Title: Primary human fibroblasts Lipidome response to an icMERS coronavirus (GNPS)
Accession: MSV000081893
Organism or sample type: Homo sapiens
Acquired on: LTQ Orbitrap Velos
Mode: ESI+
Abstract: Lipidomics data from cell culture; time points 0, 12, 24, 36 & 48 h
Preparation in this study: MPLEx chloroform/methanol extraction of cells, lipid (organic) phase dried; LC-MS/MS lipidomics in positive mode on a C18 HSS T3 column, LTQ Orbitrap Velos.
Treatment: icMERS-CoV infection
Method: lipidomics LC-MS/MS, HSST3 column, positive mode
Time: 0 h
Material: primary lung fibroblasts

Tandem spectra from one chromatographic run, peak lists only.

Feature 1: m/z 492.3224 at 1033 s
380.2716[100], 379.2677[54], 113.0592[5], 97.0642[5], 290.9282[4], 128.8835[3], 136.9198[3], 420.2945[3], 133.0847[3], 153.8432[3]

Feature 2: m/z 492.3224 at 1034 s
475.3239[100], 379.3338[18], 474.3725[16], 380.4286[14], 476.0598[7], 483.7963[6], 432.3510[3], 434.2526[2]

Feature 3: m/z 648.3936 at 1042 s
631.5286[100], 487.3143[83], 571.4125[67], 385.2880[55], 185.1097[53], 301.1693[49], 371.2633[24], 630.7872[9], 535.4728[5], 199.1346[4]

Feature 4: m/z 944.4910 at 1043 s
927.5292[100], 493.2810[31], 777.4744[29], 909.5750[17], 759.4510[17], 741.4409[12], 815.4379[7], 475.3151[6], 853.3875[5], 643.4444[4]

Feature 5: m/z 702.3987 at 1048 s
535.3538[100], 685.4156[99], 475.2769[33], 643.3500[28], 667.4667[19], 327.2260[15], 493.3286[11], 191.0608[7], 625.3329[5], 457.3084[5]

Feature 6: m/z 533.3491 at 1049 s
515.5338[100], 516.5010[51], 475.3920[28], 514.8106[19], 473.2816[18], 477.2978[17], 497.3976[14], 524.7772[14], 498.4830[13], 325.2726[12]

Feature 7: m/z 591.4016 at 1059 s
533.3971[100], 574.4955[64], 573.5319[14], 531.4558[8], 532.6248[6], 453.3704[3], 461.2928[2], 535.3689[2], 515.3243[2]

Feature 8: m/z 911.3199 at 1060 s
376.1653[100], 377.1693[59], 375.1588[41], 378.1739[9], 391.1927[9], 392.1911[8], 404.1802[8], 260.3148[7], 105.0082[7], 491.4876[6]

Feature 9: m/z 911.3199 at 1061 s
893.7859[100], 851.5541[52], 893.0956[48], 823.6830[43], 643.5615[34], 894.6467[29], 872.4952[25], 875.8304[24], 742.4742[23], 848.6903[22]

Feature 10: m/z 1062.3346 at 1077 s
193.0489[100], 149.0228[90], 427.1371[52], 359.0745[35], 341.0641[34], 385.0903[33], 235.0957[22], 1045.3088[19], 199.0745[18], 619.1791[17]

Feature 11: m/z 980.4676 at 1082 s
493.3204[100], 795.5483[74], 777.4949[71], 511.2398[34], 227.0573[11], 849.2773[9], 963.3894[6], 942.3589[5], 895.4814[4], 737.5791[3]

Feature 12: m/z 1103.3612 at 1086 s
1067.9109[100], 942.4220[57], 1023.7170[48], 739.3666[48], 1029.3569[45], 927.7202[43], 1085.9691[37], 1018.3053[31], 949.5382[29], 971.8861[28]

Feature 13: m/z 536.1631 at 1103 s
299.0607[100], 281.0502[70], 149.0444[55], 415.0350[42], 344.9753[24], 359.0273[15], 167.0549[14], 221.0836[12], 223.0628[10], 341.0165[10]

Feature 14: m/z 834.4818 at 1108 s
571.4133[100], 673.4418[92], 487.3030[83], 757.5345[65], 635.4537[37], 747.5852[35], 385.2982[35], 371.2677[34], 185.1328[23], 301.1417[22]

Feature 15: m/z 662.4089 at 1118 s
501.2910[100], 199.1003[59], 585.3840[52], 301.1384[44], 399.2838[39], 385.2498[29], 645.4318[19], 185.1282[5], 502.0478[5], 315.1802[4]

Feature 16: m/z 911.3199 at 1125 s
893.4458[100], 851.5851[33], 770.3466[30], 772.9518[28], 894.6506[27], 821.9973[25], 849.5109[25], 839.5354[23], 645.8877[22], 873.7550[21]

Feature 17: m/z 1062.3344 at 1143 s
193.0489[100], 149.0228[88], 427.1372[44], 385.0905[41], 1045.3083[27], 359.0746[26], 341.0641[23], 235.0956[21], 217.0850[18], 199.0747[17]

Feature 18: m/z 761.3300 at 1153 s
652.9349[100], 723.0009[36], 622.8883[35], 629.9032[26], 184.0981[25], 595.9189[19], 743.8468[17], 696.0067[16], 552.9848[11], 752.4807[10]

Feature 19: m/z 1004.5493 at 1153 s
255.2311[100], 149.0227[54], 103.0389[46], 269.2471[28], 193.0485[27], 111.0435[27], 115.0744[24], 944.4308[22], 542.1923[18], 807.6533[18]

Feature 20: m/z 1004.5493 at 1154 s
987.5582[100], 777.4910[36], 819.4891[18], 535.4981[16], 986.5033[14], 493.3386[11], 969.8916[10], 944.6925[8], 794.6897[7], 866.1110[6]

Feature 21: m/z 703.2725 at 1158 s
617.2971[100], 383.1882[25], 235.1348[23], 469.2830[19], 531.2186[7], 199.1038[7], 618.0582[5], 433.2545[5], 685.3994[5], 149.0488[4]

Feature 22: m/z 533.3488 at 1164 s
515.5023[100], 516.3694[54], 475.4218[45], 473.4363[39], 524.8732[36], 514.6637[29], 497.5207[21], 503.2313[21], 457.4588[20], 421.3525[19]

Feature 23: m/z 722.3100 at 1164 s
705.2795[100], 619.2062[19], 149.0228[18], 235.0958[16], 236.0990[12], 150.0261[8], 402.1254[8], 199.0747[7], 403.1280[7], 401.1214[5]

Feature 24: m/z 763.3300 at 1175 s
578.6769[100], 745.5032[12], 577.6396[8], 746.5613[7], 705.4929[5], 665.6022[5], 633.3951[5], 675.7059[5], 479.3600[4], 623.6362[4]

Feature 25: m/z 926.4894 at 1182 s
135.0799[100], 191.1060[96], 173.0954[25], 325.1789[19], 107.0488[14], 147.0798[10], 161.0955[6], 457.2363[6], 133.0643[5], 323.1629[4]

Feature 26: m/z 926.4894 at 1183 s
759.4449[100], 909.5569[72], 741.4707[36], 891.5190[31], 609.3633[17], 475.2630[15], 569.2965[9], 325.2641[8], 908.8636[7], 419.3169[7]

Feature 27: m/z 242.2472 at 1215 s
225.1759[100], 207.1934[91], 224.1298[79], 189.1446[42], 200.2089[14], 206.2407[9], 156.1533[7], 182.1232[6], 165.1286[6], 169.1098[5]

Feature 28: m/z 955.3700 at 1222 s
846.6702[100], 816.5718[91], 753.4243[64], 716.5782[59], 916.5555[56], 867.8250[47], 937.7448[47], 917.3054[44], 823.7251[41], 723.6689[38]

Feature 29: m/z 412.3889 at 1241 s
395.3386[100], 394.3314[93], 352.3005[33], 349.3462[18], 377.3041[16], 299.0476[14], 393.4647[12], 366.3404[10], 370.2905[9], 354.3773[7]

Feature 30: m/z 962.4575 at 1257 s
135.0799[100], 227.0825[64], 191.1060[30], 325.1787[25], 173.0955[19], 511.2229[13], 201.1114[10], 107.0488[9], 183.1007[7], 419.2199[6]

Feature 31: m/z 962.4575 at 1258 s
945.5397[100], 795.4399[58], 927.5194[27], 759.4597[22], 511.3518[17], 227.0893[15], 741.5645[11], 569.3683[10], 641.3673[10], 475.2973[9]

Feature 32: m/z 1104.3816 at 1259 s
149.0229[100], 193.0490[39], 341.0647[27], 217.0856[21], 199.0745[14], 359.0749[14], 427.1372[10], 383.1121[9], 235.0953[9], 385.0919[4]

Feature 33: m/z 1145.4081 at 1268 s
891.8579[100], 984.0573[88], 971.8015[79], 1100.1509[40], 995.9449[36], 1078.1244[36], 1086.0801[36], 1091.4143[35], 932.7479[34], 895.8136[30]

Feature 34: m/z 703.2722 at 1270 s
617.2676[100], 383.1604[21], 469.2417[15], 235.0712[14], 199.0335[9], 531.2092[8], 433.2114[6], 685.4230[4], 451.2260[4], 148.9770[4]

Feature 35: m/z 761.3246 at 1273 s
184.0799[100], 547.4351[75], 743.6934[73], 744.6080[32], 506.2569[22], 283.2339[21], 548.5106[21], 281.1107[14], 505.1981[14], 504.2639[14]

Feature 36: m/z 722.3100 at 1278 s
705.2788[100], 185.1530[25], 619.2066[17], 149.0227[17], 133.0855[17], 101.0595[13], 291.2305[9], 187.0956[9], 184.0728[8], 235.0953[8]

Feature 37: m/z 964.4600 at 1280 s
135.0801[100], 229.0797[52], 191.1063[30], 325.1791[22], 227.0827[21], 173.0958[20], 136.0834[12], 107.0490[11], 513.2222[11], 228.0862[10]

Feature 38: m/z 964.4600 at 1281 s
947.5420[100], 797.4722[82], 929.5035[38], 759.4856[30], 229.0629[17], 569.4339[16], 513.2748[14], 475.2841[13], 741.5483[12], 761.4672[11]

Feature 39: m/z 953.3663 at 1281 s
329.1114[100], 613.2510[97], 614.2548[83], 891.3747[71], 669.2762[47], 187.0959[37], 670.2812[32], 111.0438[28], 330.1128[28], 129.0543[23]

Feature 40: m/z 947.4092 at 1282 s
379.1206[100], 947.4075[84], 397.1312[49], 607.2352[48], 341.1049[31], 663.2614[22], 323.0942[22], 891.3745[12], 187.0960[10], 135.0798[7]

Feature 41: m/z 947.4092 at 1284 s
607.2875[100], 929.4554[87], 663.3054[73], 891.4257[52], 903.4602[52], 379.1397[34], 930.5267[25], 917.4827[15], 875.3419[14], 323.2079[13]

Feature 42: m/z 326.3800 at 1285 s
326.3773[100], 298.3099[40], 268.2992[2]

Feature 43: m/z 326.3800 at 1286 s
298.3330[100], 268.3026[12], 308.3017[10], 309.2583[7], 299.1613[2]

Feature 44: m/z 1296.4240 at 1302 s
149.0228[100], 193.0490[80], 427.1373[32], 341.0646[31], 359.0753[28], 199.0746[24], 235.0958[22], 385.0905[21], 217.0853[21], 619.1791[16]

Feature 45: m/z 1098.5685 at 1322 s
703.4631[100], 987.6654[79], 853.5791[14], 569.4050[13], 419.3124[11], 1081.0267[6], 947.6552[4], 807.2936[4], 609.4700[4], 946.4255[3]

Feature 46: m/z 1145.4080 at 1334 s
1127.5660[100], 861.4357[89], 1081.4910[78], 1109.7070[74], 249.2303[56], 1047.5535[52], 767.6329[52], 995.7517[39], 1086.0566[36], 443.3184[31]

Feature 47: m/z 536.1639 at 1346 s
299.0609[100], 281.0504[71], 149.0445[60], 415.0354[38], 344.9756[25], 359.0276[17], 167.0550[14], 221.0838[12], 223.0630[11], 341.0168[10]

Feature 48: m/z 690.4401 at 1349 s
501.3079[100], 227.1710[44], 613.4722[40], 427.3578[39], 301.1763[35], 673.5728[13], 413.3602[12], 672.6602[7], 555.5052[4], 184.1199[3]

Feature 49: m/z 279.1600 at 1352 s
205.0602[100], 149.0147[18], 261.1894[11], 205.8040[3], 243.2610[2]

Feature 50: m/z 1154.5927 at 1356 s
759.5824[100], 1043.6466[53], 1137.6910[49], 987.5350[48], 741.6041[36], 1004.7257[35], 1025.3945[32], 703.5042[32], 475.2998[29], 569.3789[25]

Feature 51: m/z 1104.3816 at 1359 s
149.0232[100], 193.0486[86], 401.1240[42], 184.0715[37], 751.3079[26], 630.6667[26], 235.0964[26], 1033.4761[23], 690.1354[23], 1078.9487[22]

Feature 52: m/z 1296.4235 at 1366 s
149.0228[100], 193.0488[77], 427.1371[28], 217.0851[24], 401.1206[23], 199.0746[23], 359.0746[22], 341.0638[21], 235.0954[21], 385.0910[18]

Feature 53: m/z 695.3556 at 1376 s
184.0726[100], 102.1272[40], 308.2637[35], 307.2606[31], 208.0401[16], 671.6131[16], 133.0846[14], 510.1833[14], 289.0294[14], 617.8642[14]

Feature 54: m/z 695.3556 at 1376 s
677.5654[100], 678.5253[74], 635.4603[37], 307.2993[28], 676.4315[23], 597.6165[18], 637.4626[17], 184.0786[17], 621.2387[14], 619.5438[13]

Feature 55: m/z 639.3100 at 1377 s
583.2473[100], 639.3104[30], 527.1851[21], 582.2449[21], 526.1824[10], 394.0883[4], 395.0906[4], 393.0849[2]

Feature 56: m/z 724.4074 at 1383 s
706.5802[100], 707.5715[36], 690.6133[22], 675.6211[21], 692.5023[18], 625.6291[14], 637.3903[14], 705.6036[11], 665.6006[11], 626.5953[10]

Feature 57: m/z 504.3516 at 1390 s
241.2498[100], 487.2339[30], 287.2043[21], 427.3799[15]

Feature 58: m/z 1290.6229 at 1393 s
1175.4274[100], 1263.5179[60], 1230.8894[51], 974.8485[50], 1255.1671[47], 1252.9695[45], 497.3762[44], 964.8616[43], 1272.0327[38], 1162.4988[36]

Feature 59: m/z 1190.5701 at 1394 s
1173.5802[100], 906.6473[17], 1172.8594[16], 850.4957[16], 841.8127[14], 1155.7344[13], 622.3486[13], 795.5356[11], 1040.7061[11], 902.6002[10]

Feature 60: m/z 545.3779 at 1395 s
528.5115[100], 527.5506[79], 510.5910[27], 509.5624[21], 511.4634[17], 487.4798[16], 469.5027[15], 415.3826[15], 526.6035[14], 397.4556[11]

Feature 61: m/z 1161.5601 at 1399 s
1161.7845[100], 1161.0925[12]

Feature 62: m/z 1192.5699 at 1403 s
1175.7174[100], 1112.0706[25], 1174.9956[17], 907.6210[11], 1018.7871[10], 987.5521[10], 1081.7261[9], 908.5242[6], 906.4722[6], 1157.7007[5]

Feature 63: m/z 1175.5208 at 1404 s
1175.5187[100], 379.1202[82], 607.2343[64], 835.3471[54], 891.3740[52], 397.1307[49], 341.1041[41], 663.2613[19], 323.0939[17], 947.3980[13]

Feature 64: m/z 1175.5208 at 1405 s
891.5125[100], 835.4657[69], 947.6058[53], 1081.6387[43], 1157.5708[42], 607.4029[30], 379.1537[17], 663.4241[15], 847.5833[8], 323.1871[8]

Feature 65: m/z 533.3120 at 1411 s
515.4080[100], 420.3252[42], 516.4085[28], 475.1645[22], 421.3323[17], 419.2937[14], 524.8561[12], 514.5085[9], 473.5224[9], 497.5630[8]

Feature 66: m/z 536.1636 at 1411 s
299.0608[100], 281.0502[70], 149.0444[66], 344.9753[33], 415.0352[21], 167.0549[16], 359.0274[13], 221.0837[12], 223.0629[9], 326.9646[9]

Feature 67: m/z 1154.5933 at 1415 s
1137.6855[100], 1119.6320[43], 1043.6807[22], 703.5171[20], 759.4897[16], 1003.6987[16], 987.7352[15], 1025.6248[13], 419.3697[12], 853.6495[9]

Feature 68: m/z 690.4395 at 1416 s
473.2667[100], 241.1749[74], 427.3346[59], 613.4496[54], 287.1407[34], 673.4707[6], 241.8163[5], 555.4097[5], 672.5888[3]

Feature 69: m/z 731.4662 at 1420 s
713.6769[100], 714.6155[48], 712.9668[15], 671.4249[7], 722.4832[7], 184.1496[6], 503.4011[5], 343.4172[3], 309.2963[3], 504.5133[3]

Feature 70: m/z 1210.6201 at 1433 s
1175.8219[100], 1193.7913[55], 475.2834[43], 1043.7070[32], 741.5822[20], 1192.8561[19], 759.6039[18], 1157.8245[18], 1025.5845[18], 909.6273[12]

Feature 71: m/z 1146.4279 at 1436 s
149.0227[100], 383.1111[56], 235.0955[42], 193.0488[38], 217.0850[29], 199.0747[23], 341.0623[20], 427.1373[19], 359.0756[10], 469.1861[10]

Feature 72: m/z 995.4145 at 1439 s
977.9202[100], 895.0494[79], 926.1282[76], 975.9673[70], 879.5640[67], 907.5667[53], 909.9924[52], 785.7833[49], 804.7550[49], 774.3018[48]

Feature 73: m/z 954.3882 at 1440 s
383.1113[100], 149.0228[71], 235.0957[71], 469.1844[39], 937.3613[25], 199.0746[22], 217.0852[21], 851.2875[19], 617.1995[14], 303.1581[11]

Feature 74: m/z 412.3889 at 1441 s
109.1009[100], 123.1160[67], 159.0791[53], 238.2515[52], 110.0323[46], 112.9809[45], 394.3702[41], 398.7419[38], 316.3529[37], 90.8981[36]

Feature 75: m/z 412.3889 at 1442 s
394.3722[100], 395.3869[73], 412.3851[44], 354.3932[25], 377.3708[21], 352.4256[21], 393.4336[20], 376.3642[13], 367.3918[11], 403.1567[9]

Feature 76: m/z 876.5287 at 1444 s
613.4929[100], 659.3957[95], 473.2745[65], 427.3448[59], 799.5961[51], 241.1914[44], 287.1294[31], 741.5291[17], 601.3763[10], 859.6238[3]

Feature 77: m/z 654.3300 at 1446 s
637.4097[100], 636.7442[14], 596.5679[10], 638.1696[3], 594.4901[3], 645.5399[3], 619.5330[3], 608.8586[2], 569.3724[2]

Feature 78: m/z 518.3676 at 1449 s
241.2090[100], 501.3565[44], 441.3361[35], 301.1344[18], 115.0439[8], 500.6525[8], 149.0448[2]

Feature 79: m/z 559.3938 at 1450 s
187.0957[100], 111.0436[36], 169.0851[27], 373.1861[19], 227.1270[18], 133.0851[14], 101.0594[13], 412.3162[8], 232.2494[7], 390.9599[6]

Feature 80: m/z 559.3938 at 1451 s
541.4001[100], 542.3983[50], 550.2943[42], 501.4417[28], 373.3323[24], 187.1021[21], 550.9705[18], 540.5469[17], 499.3601[16], 483.3447[13]

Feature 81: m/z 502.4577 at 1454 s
390.3726[100], 363.3528[42], 389.4171[9], 485.3873[7], 140.1234[7], 391.1645[5], 251.2270[4], 363.9601[3], 484.3123[2]

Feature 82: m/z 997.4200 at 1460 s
979.4551[100], 941.9152[100], 937.5824[97], 938.7139[86], 980.4796[74], 767.6899[64], 673.1344[63], 964.6235[61], 961.9098[57], 971.8389[56]

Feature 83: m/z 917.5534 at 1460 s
111.0438[100], 187.0959[97], 241.1426[48], 201.1111[48], 183.1008[48], 129.0541[47], 101.0595[46], 169.0854[28], 255.1593[24], 309.2770[15]

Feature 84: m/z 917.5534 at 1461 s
899.5365[100], 822.0192[92], 890.6031[84], 887.6414[81], 818.6101[74], 900.3420[69], 857.7365[63], 859.6583[44], 885.5488[40], 904.8804[39]

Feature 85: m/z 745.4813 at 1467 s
727.5754[100], 728.5319[56], 685.6251[26], 647.6914[25], 687.5172[19], 660.2816[17], 373.3264[16], 604.7657[15], 559.4222[15], 710.5912[12]

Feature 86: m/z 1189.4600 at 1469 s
1090.1052[100], 1104.9135[71], 1043.7876[52], 1129.5742[51], 749.5725[40], 759.5426[32], 1156.1025[26], 1170.2720[24], 1145.9052[21], 1070.0316[20]

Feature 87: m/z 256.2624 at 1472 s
239.1572[100], 238.1960[87], 201.2493[19], 196.2293[15], 202.2188[13], 150.9465[10], 210.2190[9], 111.1268[8], 211.2526[6], 126.1372[6]

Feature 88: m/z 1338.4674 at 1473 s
149.0228[100], 193.0488[53], 235.0956[32], 199.0746[32], 217.0851[26], 383.1113[26], 427.1373[25], 401.1212[22], 359.0745[21], 341.0643[20]

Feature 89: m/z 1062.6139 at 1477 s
241.2155[100], 287.1482[61], 101.0595[49], 427.3044[43], 169.0855[31], 227.1271[26], 473.2368[18], 111.0438[17], 613.3924[11], 187.0959[11]

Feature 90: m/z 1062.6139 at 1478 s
799.5928[100], 659.4062[94], 845.5082[78], 613.4657[76], 473.2800[50], 985.6527[43], 427.3683[43], 1027.7025[28], 241.1783[25], 287.1448[21]

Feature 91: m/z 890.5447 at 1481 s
673.4398[100], 627.4952[95], 487.3176[67], 813.6243[61], 427.3773[58], 241.2383[55], 613.5053[32], 301.2044[30], 441.3987[27], 615.4039[13]

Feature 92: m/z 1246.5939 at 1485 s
1229.7660[100], 1043.7430[37], 1231.3438[31], 1079.6873[30], 1211.7592[28], 1025.7319[20], 1202.4097[14], 759.5013[14], 795.4916[14], 1137.4657[11]

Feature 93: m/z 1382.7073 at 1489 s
1365.5830[100], 987.6173[25], 1271.7144[24], 703.5063[15], 853.6349[5], 1137.6799[4], 1279.5450[3], 419.2889[3], 609.4650[2]

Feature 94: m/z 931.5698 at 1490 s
914.8302[100], 309.3245[59], 913.7158[56], 676.2385[52], 789.3477[28], 882.7593[27], 873.6395[27], 871.7604[25], 675.4203[24], 846.7759[20]

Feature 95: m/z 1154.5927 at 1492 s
1137.8478[100], 1136.8075[21], 1043.9292[18], 1126.7388[14], 913.8286[9], 687.5641[8], 1133.9290[8], 799.5836[8], 806.4723[7], 1119.7380[7]

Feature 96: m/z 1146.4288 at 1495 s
149.0228[100], 401.1212[52], 235.0956[41], 217.0851[32], 199.0746[32], 383.1104[27], 193.0488[24], 427.1369[16], 359.0749[14], 341.0639[13]

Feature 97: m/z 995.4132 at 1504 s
880.0969[100], 884.3298[87], 977.5833[82], 895.2991[79], 949.4790[77], 742.2186[74], 956.2336[66], 850.5820[59], 887.3679[47], 795.6278[46]

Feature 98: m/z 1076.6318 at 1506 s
813.5950[100], 673.4377[92], 859.4893[87], 999.7188[55], 427.3280[50], 627.5083[50], 613.4530[45], 487.3201[45], 241.1971[28], 799.5409[22]

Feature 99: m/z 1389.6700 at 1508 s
1388.8621[100], 1389.7607[53]

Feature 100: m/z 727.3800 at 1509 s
669.3286[100], 241.2154[51], 613.2665[41], 727.3839[37], 101.0594[34], 187.0958[24], 242.2183[20], 184.0729[19], 287.1484[18], 169.0855[14]
